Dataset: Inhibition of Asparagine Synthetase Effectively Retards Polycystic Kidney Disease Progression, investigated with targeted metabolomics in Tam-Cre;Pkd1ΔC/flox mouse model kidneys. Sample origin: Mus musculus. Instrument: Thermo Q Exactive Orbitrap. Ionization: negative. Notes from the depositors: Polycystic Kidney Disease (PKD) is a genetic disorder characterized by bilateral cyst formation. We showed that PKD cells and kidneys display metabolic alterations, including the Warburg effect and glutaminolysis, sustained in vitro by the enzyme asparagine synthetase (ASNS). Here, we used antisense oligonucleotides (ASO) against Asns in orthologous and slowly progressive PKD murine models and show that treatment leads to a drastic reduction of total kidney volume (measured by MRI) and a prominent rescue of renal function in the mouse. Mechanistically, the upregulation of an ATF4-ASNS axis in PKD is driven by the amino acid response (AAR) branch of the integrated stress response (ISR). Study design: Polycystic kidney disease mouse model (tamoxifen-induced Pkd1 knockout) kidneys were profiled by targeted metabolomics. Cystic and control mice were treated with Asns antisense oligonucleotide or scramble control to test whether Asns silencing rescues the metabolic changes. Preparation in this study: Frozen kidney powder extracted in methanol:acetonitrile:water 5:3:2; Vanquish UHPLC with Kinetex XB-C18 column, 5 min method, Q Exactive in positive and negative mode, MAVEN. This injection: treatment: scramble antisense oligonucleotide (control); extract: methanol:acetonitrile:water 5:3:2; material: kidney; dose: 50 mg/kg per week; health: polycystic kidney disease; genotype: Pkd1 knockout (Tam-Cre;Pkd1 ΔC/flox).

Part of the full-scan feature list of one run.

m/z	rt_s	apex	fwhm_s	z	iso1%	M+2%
99.020	39	2.2e5	3	-	-	-
377.086	39	1.9e5	2	-	-	-
185.999	39	1.8e5	1	-	-	-
213.017	39	1.6e5	2	-	-	-
65.015	39	1.5e5	2	-	-	-
66.010	39	1.5e5	6	-	-	-
226.039	39	1.5e5	1	-	-	-
425.111	39	1.3e5	1	-	-	-
539.138	39	1.2e5	2	-	-	-
277.002	39	7.9e5	1	-	-	-
339.063	39	6.1e5	1	-	-	-
432.088	39	5.6e5	1	-	-	-
255.981	39	5.4e5	1	-	-	-
334.046	39	4.9e5	1	-	-	-
359.157	39	2.9e5	1	-	-	-
307.115	39	2.7e5	2	-	-	-
354.072	39	2.6e5	1	-	-	-
234.976	39	2.3e5	2	-	-	-
86.025	39	2.2e5	6	-	-	-
257.103	39	1.7e5	1	-	-	-
235.974	39	1.4e5	1	-	-	-
711.220	39	1.3e5	1	-	-	-
141.020	39	1.2e5	2	-	-	-
236.971	39	1.1e5	1	-	-	-
133.051	39	7.6e5	2	-	-	-
331.128	39	6.6e5	1	-	-	-
256.050	39	6.5e5	1	-	-	-
98.025	39	5.9e5	2	-	-	-
361.138	39	5.0e5	1	-	-	-
323.146	39	4.9e5	1	-	-	-
251.018	39	4.8e5	1	-	-	-
79.957	39	4.8e5	1	-	-	-
345.143	39	4.6e5	1	-	-	-
375.154	39	4.6e5	1	-	-	-
127.051	39	4.3e5	2	-	-	-
99.045	39	4.0e5	1	-	-	-
365.156	39	3.6e5	1	-	-	-
287.008	39	3.6e5	1	-	-	-
68.014	39	3.0e5	2	-	-	-
125.007	39	3.0e5	1	-	-	-
236.060	39	2.8e5	2	-	-	-
665.215	39	2.6e5	1	-	-	-
330.083	39	2.2e5	1	-	-	-
317.147	39	2.0e5	2	-	-	-
147.959	39	1.8e5	14	-	-	-
95.025	39	8.9e4	2	-	-	-
173.046	39	7.8e5	1	-	-	-
222.044	39	7.0e5	2	-	-	-
254.088	39	6.0e5	2	-	-	-
131.083	39	5.9e5	1	-	-	-
144.067	39	5.2e5	1	-	-	-
359.098	39	4.9e5	1	-	-	-
108.012	39	4.9e5	2	-	-	-
299.100	39	4.6e5	3	-	-	-
466.123	39	4.3e5	1	-	-	-
201.088	39	4.3e5	1	-	-	-
177.077	39	4.0e5	1	-	-	-
355.067	39	4.0e5	1	-	-	-
121.030	39	3.9e5	1	-	-	-
181.966	39	3.6e5	1	-	-	-
115.051	39	3.6e5	8	-	-	-
153.031	39	3.4e5	2	-	-	-
205.071	39	2.9e5	3	-	-	-
171.066	39	2.8e5	2	-	-	-
231.099	39	2.8e5	1	-	-	-
237.062	39	2.3e5	1	-	-	-
277.033	39	2.2e5	1	-	-	-
72.009	39	2.0e5	2	-	-	-
203.056	39	2.0e5	1	-	-	-
264.109	39	1.9e5	1	-	-	-
100.040	39	1.6e5	2	-	-	-
250.093	39	1.5e5	1	-	-	-
398.120	40	6.7e5	2	-	-	-
271.103	40	6.7e5	1	-	-	-
540.054	40	6.3e5	1	-	-	-
563.183	40	6.2e5	2	-	-	-
384.104	40	5.5e5	1	-	-	-
283.103	40	5.2e5	2	-	-	-
155.046	40	5.2e5	1	-	-	-
628.177	40	4.4e5	1	-	-	-
323.098	40	4.3e5	1	-	-	-
164.039	40	4.3e5	1	-	-	-
235.037	40	3.2e5	1	-	-	-
91.004	40	2.6e5	2	-	-	-
282.989	40	2.3e5	1	-	-	-
295.103	40	2.1e5	2	-	-	-
343.125	40	2.1e5	1	-	-	-
256.092	40	2.1e5	2	-	-	-
171.103	40	1.8e5	4	-	-	-
109.041	40	1.6e5	4	-	-	-
328.127	40	1.6e5	1	-	-	-
147.066	40	7.7e5	2	-	-	-
186.038	40	7.6e5	1	-	-	-
227.065	40	7.2e5	1	-	-	-
170.043	40	7.0e5	1	-	-	-
213.049	40	6.8e5	1	-	-	-
156.028	40	6.2e5	1	-	-	-
359.119	40	6.0e5	1	-	-	-
227.077	40	4.6e5	1	-	-	-
325.162	40	3.9e5	1	-	-	-
195.033	40	3.3e5	2	-	-	-
313.114	40	3.2e5	2	-	-	-
503.162	40	3.1e5	1	-	-	-
106.041	40	1.5e5	2	-	-	-
187.109	40	8.1e5	1	-	-	-
401.130	40	7.2e5	2	-	-	-
305.034	40	6.8e5	2	-	-	-
211.082	40	5.3e5	1	-	-	-
236.065	40	5.2e5	2	-	-	-
334.126	40	3.4e5	1	-	-	-
117.056	40	7.9e5	2	-	-	-
471.034	40	7.6e5	2	-	-	-
266.089	40	6.7e5	1	-	-	-
293.012	40	6.3e5	1	-	-	-
280.104	40	4.5e5	2	-	-	-
203.104	40	4.5e5	2	-	-	-
567.052	40	4.4e5	1	-	-	-
553.037	40	3.9e5	3	-	-	-
457.018	40	3.6e5	2	-	-	-
296.135	41	8.0e5	1	-	-	-
161.082	41	7.9e5	1	-	-	-
145.051	41	6.9e5	1	-	-	-
162.023	41	6.3e5	2	-	-	-
310.114	41	6.2e5	2	-	-	-
177.023	41	5.7e5	1	-	-	-
250.072	41	4.9e5	1	-	-	-
311.050	41	4.8e5	1	-	-	-
97.004	41	4.8e5	1	-	-	-
85.030	41	4.4e5	2	-	-	-
142.051	41	3.2e5	1	-	-	-
227.104	41	2.3e5	1	-	-	-
230.047	41	7.8e5	1	-	-	-
175.098	41	7.5e5	1	-	-	-
348.065	41	7.1e5	1	-	-	-
135.031	41	6.8e5	1	-	-	-
205.036	41	6.7e5	1	-	-	-
232.029	41	6.3e5	2	-	-	-
297.119	41	6.3e5	1	-	-	-
186.077	41	6.2e5	1	-	-	-
216.031	41	5.8e5	1	-	-	-
156.067	41	5.6e5	1	-	-	-
121.030	41	5.5e5	1	-	-	-
261.134	41	4.9e5	1	-	-	-
325.065	41	4.9e5	1	-	-	-
111.009	41	3.9e5	1	-	-	-
137.036	41	3.8e5	1	-	-	-
226.069	41	3.8e5	2	-	-	-
296.099	41	3.6e5	2	-	-	-
259.119	41	3.4e5	2	-	-	-
147.030	41	3.3e5	1	-	-	-
241.092	41	3.2e5	2	-	-	-
83.014	41	3.0e5	2	-	-	-
337.016	41	3.0e5	2	-	-	-
635.040	41	2.3e5	3	-	-	-
185.082	41	2.1e5	2	-	-	-
419.020	41	1.9e5	5	-	-	-
241.082	41	1.9e5	3	-	-	-
135.066	41	1.8e5	2	-	-	-
649.055	41	1.7e5	2	-	-	-
328.078	41	3.7e5	1	-	-	-
608.090	41	3.7e5	1	-	-	-
255.013	41	2.4e5	1	-	-	-
232.059	41	6.9e5	1	-	-	-
130.944	41	4.5e5	3	-	-	-
262.976	41	4.4e5	3	-	-	-
492.084	41	2.4e5	1	-	-	-
651.011	41	2.0e5	3	-	-	-
314.062	41	1.9e5	2	-	-	-
171.028	41	1.5e5	5	-	-	-
687.007	42	6.6e5	2	1	25	-
340.126	42	5.9e5	2	-	-	-
143.021	42	5.5e5	6	-	-	-
344.979	42	5.3e5	4	-	-	-
783.026	42	5.0e5	2	-	-	-
426.982	42	4.4e5	3	-	-	-
508.985	42	4.0e5	2	-	-	-
100.934	42	3.8e5	4	-	-	-
606.963	42	3.8e5	2	-	-	-
797.042	42	3.7e5	1	-	-	-
590.989	42	3.5e5	2	-	-	-
688.965	42	3.2e5	2	-	-	-
769.010	42	2.8e5	2	-	-	-
865.028	42	2.6e5	1	-	-	-
72.009	42	1.9e5	15	-	-	-
895.019	42	1.8e5	3	-	-	-
724.983	42	1.6e5	2	-	-	-
242.080	42	1.4e5	2	-	-	-
620.978	42	8.1e5	5	1	21	15
702.981	42	6.2e5	2	-	-	-
799.000	42	5.4e5	2	-	-	-
813.015	42	3.9e5	3	-	-	-
442.956	42	2.4e5	5	-	-	-
881.003	42	2.2e5	2	-	-	-
186.038	42	1.6e5	2	-	-	-
541.098	42	1.5e5	3	-	-	-
555.113	42	1.4e5	1	-	-	-
487.009	42	1.3e5	2	-	-	-
770.968	42	1.2e5	4	-	-	-
524.959	42	3.1e5	5	-	-	-
377.092	42	2.3e5	5	-	-	-
116.973	42	1.4e5	2	-	-	-
285.086	42	1.1e5	3	-	-	-
704.939	42	1.1e5	5	-	-	-
546.962	42	1.1e5	5	-	-	-
904.964	42	1.0e5	5	-	-	-
674.949	42	8.2e4	2	-	-	-
213.086	43	8.0e5	6	-	-	-
746.986	43	5.9e5	5	-	-	-
279.092	43	5.6e5	3	-	-	-
784.985	43	3.4e5	2	-	-	-
309.105	43	3.2e5	5	-	-	-
718.955	43	3.0e5	5	-	-	-
391.107	43	2.6e5	5	-	-	-
472.985	43	2.2e5	5	-	-	-
228.105	43	2.0e5	2	-	-	-
866.986	43	1.8e5	2	-	-	-
420.972	43	1.6e5	5	-	-	-
622.936	43	1.5e5	5	-	-	-
475.069	43	1.5e5	5	-	-	-
882.961	43	1.4e5	4	-	-	-
540.933	43	1.3e5	5	-	-	-
556.946	43	1.1e5	5	-	-	-
786.943	43	1.1e5	3	-	-	-
323.001	43	1.1e5	5	-	-	-
338.969	43	9.9e4	5	-	-	-
239.997	43	7.3e4	2	-	-	-
128.005	43	7.2e5	7	-	-	-
732.971	43	5.9e5	5	1	25	19
224.023	43	5.1e5	6	-	-	-
636.952	43	4.1e5	5	-	-	-
828.989	43	3.6e5	2	-	-	-
97.041	43	2.5e5	15	-	-	-
151.040	43	2.4e5	15	-	-	-
800.958	43	2.3e5	4	-	-	-
896.976	43	2.3e5	2	-	-	-
93.021	43	1.9e5	3	-	-	-
124.002	43	1.8e5	3	-	-	-
652.926	43	1.7e5	5	-	-	-
734.929	43	1.5e5	5	-	-	-
419.977	43	1.5e5	5	-	-	-
963.006	43	1.2e5	2	-	-	-
800.004	43	1.2e5	3	-	-	-
570.923	43	1.1e5	5	-	-	-
109.041	43	1.1e5	7	-	-	-
199.070	43	9.8e4	5	-	-	-
748.987	43	9.5e4	4	-	-	-
224.978	43	3.7e5	5	-	-	-
598.954	43	3.1e5	5	-	-	-
814.974	43	3.1e5	5	1	32	36
584.939	43	3.0e5	5	-	-	-
762.960	43	2.6e5	5	-	-	-
458.930	43	1.5e5	5	-	-	-
836.976	43	1.5e5	5	-	-	-
910.993	43	1.4e5	5	-	-	-
816.932	43	1.3e5	2	-	-	-
147.959	43	1.2e5	28	-	-	-
323.118	43	1.0e5	2	-	-	-
405.962	43	9.3e4	5	-	-	-
571.087	43	9.1e4	5	-	-	-
666.942	43	3.4e5	5	-	-	-
471.991	43	3.2e5	5	-	-	-
295.089	43	1.8e5	6	-	-	-
912.951	43	1.2e5	5	-	-	-
639.075	43	6.9e4	2	-	-	-
322.955	44	3.0e5	5	-	-	-
243.075	44	1.1e5	5	-	-	-
292.966	44	4.6e5	6	-	-	-
407.081	44	1.2e5	5	-	-	-
160.038	44	8.0e4	3	-	-	-
360.953	44	2.5e5	5	-	-	-
120.032	44	1.4e5	9	-	-	-
210.963	44	9.0e4	5	-	-	-
548.920	44	7.3e4	4	-	-	-
330.964	44	7.0e4	2	-	-	-
405.005	44	1.3e5	4	-	-	-
398.987	44	1.2e5	5	-	-	-
557.072	44	1.1e5	4	-	-	-
361.993	44	9.7e4	3	-	-	-
177.040	44	8.2e4	2	-	-	-
390.943	45	2.4e5	5	-	-	-
233.087	45	1.8e5	3	-	-	-
174.108	45	1.0e5	7	-	-	-
808.945	45	1.0e5	5	-	-	-
308.940	45	8.7e4	5	-	-	-
180.067	45	8.1e5	2	-	-	-
404.958	45	7.3e5	5	-	-	-
111.020	45	2.1e5	2	-	-	-
201.025	45	1.6e5	2	-	-	-
562.936	45	1.5e5	5	-	-	-
578.910	45	1.4e5	5	-	-	-
234.981	45	1.1e5	6	-	-	-
726.942	45	9.3e4	5	-	-	-
229.060	45	9.1e4	5	-	-	-
137.036	45	8.1e4	3	-	-	-
568.986	45	7.5e4	1	-	-	-
145.098	45	8.2e5	6	-	-	-
278.986	45	4.6e5	4	-	-	-
255.107	45	3.8e5	7	-	-	-
658.955	45	3.1e5	5	-	-	-
322.995	45	2.8e5	6	-	-	-
754.974	45	2.8e5	2	-	-	-
516.951	45	2.5e5	5	-	-	-
129.006	45	2.0e5	6	-	-	-
135.031	45	1.2e5	1	-	-	-
489.084	45	1.2e5	5	-	-	-
443.996	45	1.0e5	3	-	-	-
682.916	45	9.2e4	5	-	-	-
131.091	45	8.1e4	2	-	-	-
323.095	45	7.9e4	3	-	-	-
936.912	45	7.5e4	2	-	-	-
749.947	45	7.3e4	3	-	-	-
111.009	45	7.3e4	1	-	-	-
336.971	46	5.0e5	5	-	-	-
554.949	46	4.9e5	5	-	-	-
346.974	46	4.1e5	5	-	-	-
413.003	46	4.0e5	4	-	-	-
113.022	46	3.7e5	5	-	-	-
672.971	46	3.3e5	4	-	-	-
495.006	46	2.5e5	3	-	-	-
574.993	46	2.3e5	4	-	-	-
390.982	46	2.3e5	5	-	-	-
642.981	46	2.1e5	2	-	-	-
434.948	46	1.7e5	5	-	-	-
488.959	46	1.5e5	5	-	-	-
337.111	46	1.4e5	6	-	-	-
742.916	46	1.3e5	4	-	-	-
628.965	46	9.2e4	4	-	-	-
667.944	46	7.9e4	3	-	-	-
331.000	46	5.9e5	5	-	-	-
404.998	46	2.9e5	5	-	-	-
316.984	46	2.1e5	4	-	-	-
606.999	46	1.2e5	3	-	-	-
382.956	46	1.1e5	3	-	-	-
464.959	46	1.1e5	3	-	-	-
890.947	46	1.1e5	2	-	-	-
480.990	46	8.9e4	2	-	-	-
918.980	46	7.2e4	4	-	-	-
442.993	46	5.9e5	4	-	-	-
248.997	46	4.6e5	5	-	-	-
322.000	46	3.9e5	5	-	-	-
576.952	46	3.6e5	4	-	-	-
509.022	46	2.9e5	6	-	-	-
748.945	46	2.8e5	5	-	-	-
756.932	46	2.7e5	3	-	-	-
492.991	46	2.7e5	4	-	-	-
560.978	46	2.3e5	5	-	-	-
770.947	46	1.9e5	3	-	-	-
830.948	46	1.9e5	5	-	-	-
414.961	46	1.7e5	5	-	-	-
478.975	46	1.7e5	6	-	-	-
584.978	46	1.7e5	5	-	-	-
852.950	46	1.6e5	4	-	-	-
690.903	46	1.5e5	4	-	-	-
644.940	46	1.5e5	4	-	-	-
822.961	46	1.4e5	5	-	-	-
772.906	46	1.4e5	4	-	-	-
496.965	46	1.2e5	5	-	-	-
764.919	46	1.2e5	4	-	-	-
577.009	46	9.6e4	3	-	-	-
616.944	46	9.3e4	2	-	-	-
278.950	46	8.7e4	5	-	-	-
788.879	46	6.8e4	2	-	-	-
360.990	46	6.8e5	5	-	-	-
238.994	46	6.8e5	6	-	-	-
427.019	46	5.5e5	6	-	-	-
428.977	46	4.5e5	5	-	-	-
590.968	46	4.5e5	3	1	16	-
472.946	46	3.9e5	5	-	-	-
508.964	46	3.6e5	3	-	-	-
674.929	46	3.4e5	3	-	-	-
592.926	46	3.3e5	3	-	-	-
524.995	46	3.2e5	5	-	-	-
410.987	46	3.0e5	5	-	-	-
127.004	46	3.0e5	1	-	-	-
510.980	46	2.9e5	4	-	-	-
524.939	46	2.9e5	2	-	-	-
680.957	46	2.8e5	5	-	-	-
606.942	46	2.8e5	5	-	-	-
740.958	46	2.5e5	5	-	-	-
396.972	46	2.4e5	4	-	-	-
540.970	46	2.1e5	5	-	-	-
838.935	46	2.1e5	4	-	-	-
502.935	46	2.0e5	5	-	-	-
487.000	46	1.9e5	5	-	-	-
502.975	46	1.9e5	2	-	-	-
844.963	46	1.6e5	5	-	-	-
868.924	46	1.6e5	2	-	-	-
660.913	46	1.6e5	4	-	-	-
920.938	46	1.6e5	2	-	-	-
406.956	46	1.3e5	2	-	-	-
480.933	46	1.3e5	4	-	-	-
704.918	46	1.2e5	4	-	-	-
786.921	46	1.2e5	4	-	-	-
824.919	46	1.1e5	2	-	-	-
696.931	46	1.0e5	4	-	-	-
646.934	46	8.2e4	2	-	-	-
592.983	46	8.1e4	4	-	-	-
659.958	46	7.8e4	2	-	-	-
614.928	46	7.5e4	3	-	-	-
688.944	47	3.3e5	4	-	-	-
